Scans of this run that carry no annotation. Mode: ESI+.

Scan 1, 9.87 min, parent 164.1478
Faint:
91.054 / 120.078 / 122.093 / 122.108 / 148.110
Moderate:
121.087 / 136.108 / 149.119
Intense:
134.097 / 135.104

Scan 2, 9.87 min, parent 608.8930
Moderate:
134.997 / 149.094 / 158.963 / 182.890 / 226.950 / 265.149 / 575.321 / 576.377
Intense:
200.951 / 336.929

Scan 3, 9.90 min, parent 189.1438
Moderate:
87.936 / 100.954 / 117.076 / 132.079 / 147.103 / 149.121 / 160.111 / 173.105 / 174.119
Intense:
134.098

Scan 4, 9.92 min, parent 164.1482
Faint:
93.057 / 122.097 / 130.067 / 136.107
Moderate:
120.081 / 121.087 / 148.113 / 149.118
Intense:
134.096 / 135.105

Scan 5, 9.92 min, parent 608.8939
Faint:
226.955 / 268.939 / 268.963 / 270.977 / 273.006 / 387.072 / 394.883 / 606.384
Moderate:
336.932
Intense:
200.952

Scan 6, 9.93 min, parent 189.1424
Faint:
119.979 / 121.089 / 159.091 / 172.113 / 173.101
Moderate:
146.085 / 149.121 / 171.104 / 174.120
Intense:
134.096

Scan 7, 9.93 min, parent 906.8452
Moderate:
239.096 / 294.938 / 456.865 / 498.906 / 661.116 / 743.297
Intense:
226.951 / 362.924 / 430.912 / 566.888

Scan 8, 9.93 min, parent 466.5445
Intense:
123.048 / 157.083 / 214.252 / 226.958 / 240.922 / 263.159 / 316.109 / 391.226 / 419.253 / 464.295

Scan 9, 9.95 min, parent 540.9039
Faint:
132.986 / 158.968 / 159.972 / 218.917 / 230.928 / 271.017 / 457.355 / 538.314
Moderate:
135.002
Intense:
200.953

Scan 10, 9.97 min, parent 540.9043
Faint:
152.046 / 301.125 / 354.154 / 395.888 / 427.212 / 506.497
Moderate:
135.001 / 226.949 / 539.348
Intense:
200.952

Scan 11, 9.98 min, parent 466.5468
Intense:
129.987 / 134.014 / 135.002 / 226.940 / 242.273 / 259.062 / 282.103 / 343.126 / 357.134 / 357.326

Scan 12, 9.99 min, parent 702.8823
Faint:
129.985 / 200.954 / 265.975 / 294.937 / 300.918 / 363.162 / 419.265
Moderate:
362.927 / 430.913
Intense:
226.951

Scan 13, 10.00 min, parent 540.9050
Faint:
129.985 / 135.004 / 150.995 / 158.963 / 226.953 / 267.012 / 295.081 / 507.801
Moderate:
230.928
Intense:
200.953

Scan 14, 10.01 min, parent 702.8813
Faint:
158.968 / 227.957 / 228.956 / 239.969 / 294.937 / 320.863 / 420.920 / 430.911
Moderate:
362.932
Intense:
226.953

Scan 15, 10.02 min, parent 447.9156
Moderate:
142.933 / 177.054 / 226.954 / 371.184 / 403.234 / 445.274 / 445.329 / 446.299
Intense:
107.969 / 158.965

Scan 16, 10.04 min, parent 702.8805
Faint:
169.052 / 200.954 / 227.949 / 428.903 / 430.906 / 467.229
Moderate:
158.964 / 294.937 / 362.929
Intense:
226.952

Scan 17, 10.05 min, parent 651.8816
Moderate:
133.982 / 135.006 / 158.965 / 200.951 / 294.939 / 309.987 / 379.915 / 531.466 / 587.546
Intense:
226.952

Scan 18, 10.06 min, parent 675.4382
Moderate:
264.929 / 265.961 / 268.953 / 270.989 / 301.223 / 404.925 / 447.914
Intense:
200.954 / 226.952 / 336.924

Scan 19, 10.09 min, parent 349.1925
Intense:
122.022 / 240.043 / 292.166 / 307.141 / 335.178 / 347.239

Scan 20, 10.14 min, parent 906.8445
Faint:
294.939 / 432.923 / 608.897
Moderate:
158.962 / 362.928 / 394.888 / 498.899 / 566.900
Intense:
226.950 / 430.913

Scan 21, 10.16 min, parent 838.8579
Faint:
107.965
Moderate:
158.967 / 286.958 / 300.701 / 363.926 / 498.897 / 566.887
Intense:
226.953 / 362.924 / 430.912

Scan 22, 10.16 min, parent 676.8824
Moderate:
150.130 / 173.088 / 226.952 / 270.978 / 362.924 / 540.893
Intense:
200.956 / 336.928 / 404.915 / 472.901

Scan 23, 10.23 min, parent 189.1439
Faint:
117.072 / 118.890 / 135.105 / 147.106 / 150.122 / 172.119
Moderate:
132.070 / 174.125
Intense:
134.097 / 149.121

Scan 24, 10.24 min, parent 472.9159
Faint:
202.952 / 287.036 / 332.132 / 471.311
Moderate:
136.012 / 226.952 / 270.977 / 336.921 / 339.987
Intense:
200.951

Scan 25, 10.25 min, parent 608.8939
Faint:
129.990 / 197.981 / 209.073 / 336.932 / 425.316 / 470.326 / 542.075
Moderate:
226.955 / 265.965
Intense:
200.951

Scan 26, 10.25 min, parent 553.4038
Moderate:
216.925 / 251.095 / 263.199 / 279.141 / 314.193 / 550.640 / 551.354 / 551.632
Intense:
158.966 / 313.181

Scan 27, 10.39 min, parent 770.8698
Faint:
424.895 / 441.291 / 500.892 / 531.876 / 566.897
Moderate:
158.966 / 294.942 / 430.913
Intense:
226.951 / 362.926

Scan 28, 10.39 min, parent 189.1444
Faint:
118.966 / 133.089 / 135.106 / 150.121 / 159.084 / 174.125
Moderate:
146.095 / 173.106
Intense:
134.097 / 149.120

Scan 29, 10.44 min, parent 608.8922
Faint:
175.039 / 197.975 / 226.950 / 229.960 / 242.938 / 268.939 / 270.982 / 434.902
Moderate:
336.932
Intense:
200.954

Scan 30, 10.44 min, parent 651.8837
Moderate:
90.976 / 158.964 / 200.950 / 229.004 / 243.936 / 245.010 / 310.926 / 312.961 / 381.085
Intense:
226.950

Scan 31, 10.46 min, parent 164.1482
Faint:
115.055 / 121.086 / 128.849 / 132.067 / 136.109
Moderate:
120.082 / 148.111 / 149.120
Intense:
134.097 / 135.105

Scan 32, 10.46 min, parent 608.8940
Faint:
252.921 / 270.287 / 379.267 / 404.914 / 430.928 / 576.373
Moderate:
158.966 / 226.953 / 336.927
Intense:
200.953

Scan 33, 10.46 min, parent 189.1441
Faint:
120.963 / 150.124 / 158.093 / 160.116 / 173.109
Moderate:
135.101 / 159.090 / 172.098
Intense:
134.096 / 149.120

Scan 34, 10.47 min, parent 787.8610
Moderate:
91.979 / 158.966 / 336.930 / 362.934 / 378.916 / 430.914 / 446.908 / 447.909 / 472.896
Intense:
226.954

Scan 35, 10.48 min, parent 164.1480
Faint:
107.074 / 117.055 / 118.058 / 121.084
Moderate:
120.079 / 136.109 / 148.112 / 149.120
Intense:
134.097 / 135.105

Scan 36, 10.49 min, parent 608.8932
Faint:
90.974 / 129.987 / 135.003 / 181.113 / 201.955 / 336.924 / 336.950
Moderate:
158.966 / 226.952
Intense:
200.953

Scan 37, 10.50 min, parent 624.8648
Moderate:
158.965 / 200.956 / 218.923 / 227.964 / 259.929 / 263.128 / 284.912 / 336.925
Intense:
216.925 / 226.950

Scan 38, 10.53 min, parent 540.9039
Moderate:
129.983 / 132.986 / 135.006 / 140.960 / 181.078 / 202.995 / 226.948 / 265.966 / 497.327
Intense:
200.954

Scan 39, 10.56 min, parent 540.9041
Faint:
158.963 / 181.092 / 186.923 / 197.977 / 269.873 / 298.924 / 359.982 / 471.843
Moderate:
135.003
Intense:
200.954

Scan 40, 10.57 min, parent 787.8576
Moderate:
150.119 / 243.944 / 294.944 / 345.869 / 378.917 / 379.923 / 430.917 / 481.829 / 514.892
Intense:
226.952

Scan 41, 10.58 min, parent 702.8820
Faint:
158.966 / 227.955 / 294.936 / 329.247 / 352.917 / 430.920 / 451.172 / 499.950
Moderate:
362.932
Intense:
226.953

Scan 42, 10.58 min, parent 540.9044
Moderate:
124.087 / 129.987 / 158.964 / 174.953 / 204.070 / 230.979 / 355.145 / 538.595 / 539.293
Intense:
200.955

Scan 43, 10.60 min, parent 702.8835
Faint:
295.942 / 345.076 / 363.933 / 430.922 / 541.855 / 612.487
Moderate:
158.967 / 294.939 / 362.926
Intense:
226.953

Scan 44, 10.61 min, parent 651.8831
Moderate:
174.952 / 200.955 / 243.944 / 247.012 / 270.974 / 362.926 / 394.885 / 490.873 / 635.353
Intense:
226.952

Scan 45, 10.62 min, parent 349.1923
Moderate:
235.089 / 237.772 / 238.771 / 239.294
Intense:
277.254 / 285.127 / 289.204 / 290.129

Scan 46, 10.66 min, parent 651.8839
Moderate:
129.985 / 242.927 / 243.946 / 294.930 / 310.923 / 362.926 / 466.857 / 649.447
Intense:
158.965 / 226.952

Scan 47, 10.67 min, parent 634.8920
Faint:
227.951 / 263.160 / 294.937 / 360.921 / 362.934 / 430.917 / 455.340
Moderate:
158.963
Intense:
226.952

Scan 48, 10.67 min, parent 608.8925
Faint:
133.982 / 162.048 / 221.973 / 268.954 / 310.933
Moderate:
158.963 / 226.954 / 270.982 / 336.927
Intense:
200.954

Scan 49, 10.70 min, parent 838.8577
Faint:
216.926 / 270.989
Moderate:
158.963 / 227.952 / 294.941 / 362.931 / 498.905 / 566.884
Intense:
226.951 / 430.911

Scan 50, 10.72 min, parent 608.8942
Faint:
227.957 / 268.943 / 283.265 / 375.928 / 430.923
Moderate:
158.964 / 226.952 / 270.977 / 336.928
Intense:
200.954

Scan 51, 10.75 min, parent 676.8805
Moderate:
158.965 / 201.959 / 226.946 / 294.935 / 298.911 / 404.913 / 433.326 / 468.264
Intense:
200.953 / 336.928

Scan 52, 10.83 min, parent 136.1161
Faint:
93.069 / 103.057 / 107.071 / 122.093
Moderate:
106.066 / 120.082 / 134.098 / 136.114
Intense:
121.089

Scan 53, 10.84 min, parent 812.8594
Moderate:
150.125 / 336.939 / 362.931 / 474.942 / 540.896 / 541.888 / 608.907 / 678.914 / 808.949
Intense:
226.956

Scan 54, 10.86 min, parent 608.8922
Faint:
135.002 / 204.124 / 210.947 / 243.938 / 268.951 / 513.063
Moderate:
226.948 / 270.977 / 336.923
Intense:
200.952

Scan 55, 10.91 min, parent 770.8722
Faint:
373.194
Moderate:
158.963 / 294.936 / 363.933 / 566.893 / 634.886
Intense:
226.952 / 362.925 / 430.914 / 498.901

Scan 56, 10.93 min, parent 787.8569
Faint:
242.921
Moderate:
158.961 / 270.974 / 311.924 / 362.925 / 378.908 / 379.916 / 447.904 / 514.916
Intense:
226.951

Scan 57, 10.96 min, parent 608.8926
Faint:
310.922
Moderate:
225.931 / 226.951 / 265.967 / 404.915 / 430.910 / 446.907 / 472.905
Intense:
200.951 / 336.927

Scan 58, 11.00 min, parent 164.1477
Faint:
106.064 / 119.073 / 120.082 / 121.088 / 136.109 / 146.100
Moderate:
134.097 / 148.112 / 149.120
Intense:
135.105

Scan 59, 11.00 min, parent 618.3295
Faint:
150.131 / 200.950 / 315.057 / 578.293
Moderate:
226.951 / 333.067 / 334.070 / 522.226
Intense:
521.228 / 523.231

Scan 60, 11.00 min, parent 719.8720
Moderate:
90.978 / 158.966 / 169.984 / 200.951 / 243.939 / 312.969 / 322.186 / 362.926 / 378.917
Intense:
226.951

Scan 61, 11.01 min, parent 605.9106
Moderate:
129.991 / 175.952 / 227.951 / 265.964 / 294.939 / 336.934 / 378.926 / 581.368
Intense:
200.951 / 226.950

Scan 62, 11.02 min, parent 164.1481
Faint:
121.091 / 122.099 / 137.110 / 147.092
Moderate:
120.080 / 148.112 / 149.118 / 164.144
Intense:
134.098 / 135.105

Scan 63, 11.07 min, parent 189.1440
Faint:
146.098 / 160.114 / 174.129
Moderate:
107.076 / 115.051 / 135.100 / 148.111 / 159.088
Intense:
134.097 / 149.122

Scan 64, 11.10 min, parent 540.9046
Faint:
158.960 / 201.955 / 226.948 / 268.940 / 311.938 / 538.466
Moderate:
129.987 / 135.004 / 197.973
Intense:
200.951

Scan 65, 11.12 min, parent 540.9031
Faint:
181.094 / 197.978 / 219.021 / 296.997 / 362.943
Moderate:
135.000 / 158.965 / 226.956 / 485.202
Intense:
200.953

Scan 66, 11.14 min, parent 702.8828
Faint:
158.964 / 294.942 / 347.258 / 430.916
Moderate:
362.930
Intense:
226.953

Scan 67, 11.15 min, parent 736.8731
Faint:
267.120 / 270.975 / 362.927 / 469.929 / 530.869
Moderate:
197.979 / 394.892 / 430.912 / 566.870
Intense:
226.951

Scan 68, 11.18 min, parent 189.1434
Faint:
132.080 / 134.005 / 159.091 / 160.134 / 175.140
Moderate:
135.100 / 174.119 / 189.144
Intense:
134.098 / 149.121

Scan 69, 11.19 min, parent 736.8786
Faint:
158.963 / 200.957 / 243.949 / 499.027 / 657.202
Moderate:
362.926 / 430.921 / 498.908 / 566.902
Intense:
226.954

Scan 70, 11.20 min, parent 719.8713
Moderate:
158.971 / 242.926 / 243.938 / 336.921 / 362.930 / 378.925 / 430.917 / 514.896 / 530.870
Intense:
226.953

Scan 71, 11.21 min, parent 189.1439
Faint:
117.058 / 120.085 / 121.092 / 145.090 / 159.112 / 173.110
Moderate:
160.117 / 174.115
Intense:
134.097 / 149.121

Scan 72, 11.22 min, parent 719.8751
Moderate:
158.966 / 200.954 / 244.987 / 294.944 / 311.926 / 336.932 / 338.942 / 362.926 / 447.899
Intense:
226.952

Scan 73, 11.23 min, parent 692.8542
Faint:
195.094 / 240.274 / 354.894 / 367.893
Moderate:
158.965 / 216.925 / 218.917 / 336.933 / 352.895
Intense:
226.951

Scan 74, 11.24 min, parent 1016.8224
Moderate:
430.910 / 678.929 / 741.883 / 744.838 / 746.787 / 880.820 / 945.257 / 974.824 / 984.067
Intense:
226.951

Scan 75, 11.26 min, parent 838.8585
Faint:
431.936 / 634.884
Moderate:
158.964 / 294.939 / 363.927 / 498.913 / 499.911
Intense:
226.951 / 362.927 / 430.914

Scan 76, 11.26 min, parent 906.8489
Moderate:
158.961 / 200.951 / 226.951 / 227.954 / 431.917 / 566.894 / 634.873
Intense:
362.934 / 430.912 / 498.899

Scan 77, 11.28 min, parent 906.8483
Faint:
431.921 / 738.767
Moderate:
294.942 / 362.925 / 566.894 / 634.874 / 702.868
Intense:
226.952 / 430.915 / 498.902

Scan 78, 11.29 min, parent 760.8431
Moderate:
158.958 / 200.955 / 216.924 / 294.943 / 306.202 / 336.934 / 362.929 / 420.885 / 430.906
Intense:
226.953

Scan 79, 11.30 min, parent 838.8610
Faint:
158.965 / 227.955 / 294.934 / 432.918 / 498.904 / 566.880 / 634.865
Intense:
226.952 / 362.930 / 430.915

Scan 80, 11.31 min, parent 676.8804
Moderate:
130.999 / 200.954 / 200.983 / 226.953 / 265.958 / 471.184 / 614.547
Intense:
336.927 / 404.918 / 472.905

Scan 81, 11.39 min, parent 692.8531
Moderate:
200.952 / 216.927 / 243.938 / 270.972 / 270.997 / 352.899 / 363.925 / 447.914
Intense:
158.964 / 226.949

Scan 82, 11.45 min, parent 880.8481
Moderate:
217.108 / 242.934 / 294.935 / 472.881 / 472.909 / 608.872 / 610.896 / 676.866 / 746.885
Intense:
226.952

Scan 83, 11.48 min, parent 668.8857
Moderate:
158.966 / 294.942 / 362.924 / 404.913 / 430.913 / 566.892 / 602.833 / 634.864 / 634.895
Intense:
226.952

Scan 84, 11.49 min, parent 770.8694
Faint:
158.964 / 227.962 / 228.024 / 295.949 / 296.931 / 301.088
Moderate:
294.939 / 430.918
Intense:
226.953 / 362.927

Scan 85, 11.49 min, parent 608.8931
Faint:
218.118 / 227.949 / 270.981 / 395.181
Moderate:
135.003 / 226.951 / 265.966 / 268.941 / 336.926
Intense:
200.953

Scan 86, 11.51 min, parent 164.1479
Faint:
120.080 / 121.089 / 136.109 / 146.084 / 150.122 / 164.146
Moderate:
134.097 / 148.113 / 149.120
Intense:
135.104

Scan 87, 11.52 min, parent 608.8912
Faint:
472.892 / 472.933
Moderate:
200.955 / 226.955 / 265.963 / 270.984 / 294.944 / 401.943 / 404.922
Intense:
336.928

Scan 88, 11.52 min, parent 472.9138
Faint:
133.982 / 158.964 / 197.977 / 226.952 / 265.961 / 346.083
Moderate:
129.987 / 135.006 / 471.335
Intense:
200.954

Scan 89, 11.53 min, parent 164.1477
Faint:
105.051 / 121.089 / 136.110 / 150.124
Moderate:
120.083 / 148.113 / 149.120 / 164.147
Intense:
134.098 / 135.105

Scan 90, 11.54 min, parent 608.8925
Moderate:
265.962 / 270.979 / 338.976 / 405.926 / 472.911 / 583.891
Intense:
200.952 / 226.951 / 336.926 / 404.916

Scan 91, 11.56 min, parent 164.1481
Faint:
106.067 / 150.124
Moderate:
120.080 / 121.091 / 136.108 / 148.115 / 149.119 / 164.146
Intense:
134.098 / 135.105

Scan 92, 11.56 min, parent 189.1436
Faint:
121.085 / 159.091 / 173.023 / 173.112 / 174.127 / 185.125
Moderate:
135.101 / 148.117
Intense:
134.096 / 149.121

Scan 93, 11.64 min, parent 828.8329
Moderate:
294.940 / 336.939 / 362.928 / 404.922 / 420.885 / 422.875 / 430.920 / 498.909 / 540.885
Intense:
226.950

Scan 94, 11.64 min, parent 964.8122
Moderate:
242.918 / 362.924 / 420.889 / 422.871 / 430.922 / 488.868 / 498.888 / 556.856 / 624.836
Intense:
226.950

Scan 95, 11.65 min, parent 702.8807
Faint:
126.999 / 158.965 / 227.959 / 228.962 / 294.938 / 430.917
Moderate:
362.928
Intense:
226.952

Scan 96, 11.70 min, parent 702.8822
Faint:
294.939 / 430.915 / 498.906
Moderate:
158.964 / 362.926
Intense:
226.952

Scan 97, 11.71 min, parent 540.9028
Faint:
131.990 / 226.954 / 237.159 / 265.963 / 311.151 / 323.054 / 539.348
Moderate:
135.005 / 158.965
Intense:
200.952

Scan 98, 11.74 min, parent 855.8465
Moderate:
158.961 / 200.952 / 310.926 / 362.931 / 379.915 / 404.913 / 448.917 / 515.888 / 608.881
Intense:
226.952

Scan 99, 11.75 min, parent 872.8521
Moderate:
158.965 / 362.933 / 469.127 / 498.910 / 566.901 / 566.934 / 702.858 / 803.601 / 804.859
Intense:
226.954

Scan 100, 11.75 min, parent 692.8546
Moderate:
158.964 / 191.109 / 200.956 / 216.923 / 218.920 / 336.931 / 356.990 / 362.930 / 401.936
Intense:
226.952

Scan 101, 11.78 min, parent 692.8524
Faint:
294.943 / 529.009
Moderate:
218.920 / 268.943 / 336.933 / 352.899 / 362.920 / 576.794
Intense:
216.923 / 226.950

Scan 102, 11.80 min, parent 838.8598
Faint:
363.925 / 499.146 / 566.887 / 702.864
Moderate:
294.936 / 431.927 / 498.905
Intense:
226.954 / 362.927 / 430.916

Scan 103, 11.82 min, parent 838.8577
Faint:
158.970 / 173.081 / 363.926 / 566.895
Moderate:
294.941 / 431.914 / 498.902
Intense:
226.953 / 362.928 / 430.915

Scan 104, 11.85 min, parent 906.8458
Faint:
363.934 / 635.881
Moderate:
158.963 / 294.939 / 362.925 / 498.902 / 566.889 / 634.876
Intense:
226.951 / 430.916

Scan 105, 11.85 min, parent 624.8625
Moderate:
148.931 / 200.952 / 212.035 / 216.925 / 352.901 / 406.127 / 420.890 / 559.526 / 606.846
Intense:
226.953

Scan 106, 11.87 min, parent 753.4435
Faint:
135.055 / 158.966 / 226.949 / 472.905 / 684.161 / 709.374 / 710.398
Moderate:
686.440 / 687.436
Intense:
685.433

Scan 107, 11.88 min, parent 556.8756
Moderate:
107.965 / 129.990 / 195.097 / 216.922 / 243.940 / 352.838 / 357.191 / 554.860
Intense:
158.961 / 226.952

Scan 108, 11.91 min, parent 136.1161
Faint:
91.055 / 105.058 / 106.066 / 122.092 / 134.098
Moderate:
136.113
Intense:
120.082 / 121.089

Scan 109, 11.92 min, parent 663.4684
Moderate:
158.967 / 226.953 / 264.942 / 325.144 / 336.929 / 439.196 / 495.264 / 552.334 / 607.397
Intense:
551.334

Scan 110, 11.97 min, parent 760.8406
Moderate:
334.947 / 354.891 / 362.925 / 404.918 / 422.886 / 430.911 / 472.916 / 556.878
Intense:
226.952 / 352.895

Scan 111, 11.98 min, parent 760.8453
Faint:
353.924 / 539.371
Moderate:
158.965 / 200.958 / 294.937 / 352.895 / 420.888 / 422.896
Intense:
226.951 / 362.926

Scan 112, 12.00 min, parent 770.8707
Faint:
167.012 / 363.928 / 498.900 / 542.868 / 566.797
Moderate:
158.964 / 294.941 / 430.913
Intense:
226.952 / 362.924

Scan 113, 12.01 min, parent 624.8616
Moderate:
200.948 / 216.921 / 244.994 / 270.975 / 336.925 / 352.902 / 362.928 / 545.858 / 570.846
Intense:
226.951

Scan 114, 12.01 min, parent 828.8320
Moderate:
158.964 / 294.937 / 352.890 / 362.918 / 422.891 / 430.911 / 488.883 / 498.904
Intense:
226.949 / 420.883

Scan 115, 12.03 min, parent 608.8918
Faint:
256.940 / 430.912
Moderate:
226.950 / 270.977 / 294.943 / 405.926 / 472.903
Intense:
200.953 / 336.926 / 404.911

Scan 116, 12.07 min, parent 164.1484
Faint:
103.055 / 106.067 / 121.089 / 135.069 / 146.101 / 148.111
Moderate:
136.109 / 149.121
Intense:
134.097 / 135.104

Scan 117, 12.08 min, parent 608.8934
Faint:
242.912 / 406.948
Moderate:
223.092 / 270.978 / 338.974 / 446.892 / 606.423
Intense:
200.952 / 336.927 / 404.919

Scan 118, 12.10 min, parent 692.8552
Moderate:
216.924 / 294.937 / 353.902 / 362.927 / 363.323 / 420.893 / 430.908 / 502.865 / 598.806
Intense:
226.952

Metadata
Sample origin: Acropora yongei
MS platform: maXis
Study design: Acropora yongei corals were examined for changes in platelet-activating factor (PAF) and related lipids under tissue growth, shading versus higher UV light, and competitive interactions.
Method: C18 UPLC, positive ESI, maXis Q-TOF
Extract: 70% methanol
Material: coral tissue extract
Project: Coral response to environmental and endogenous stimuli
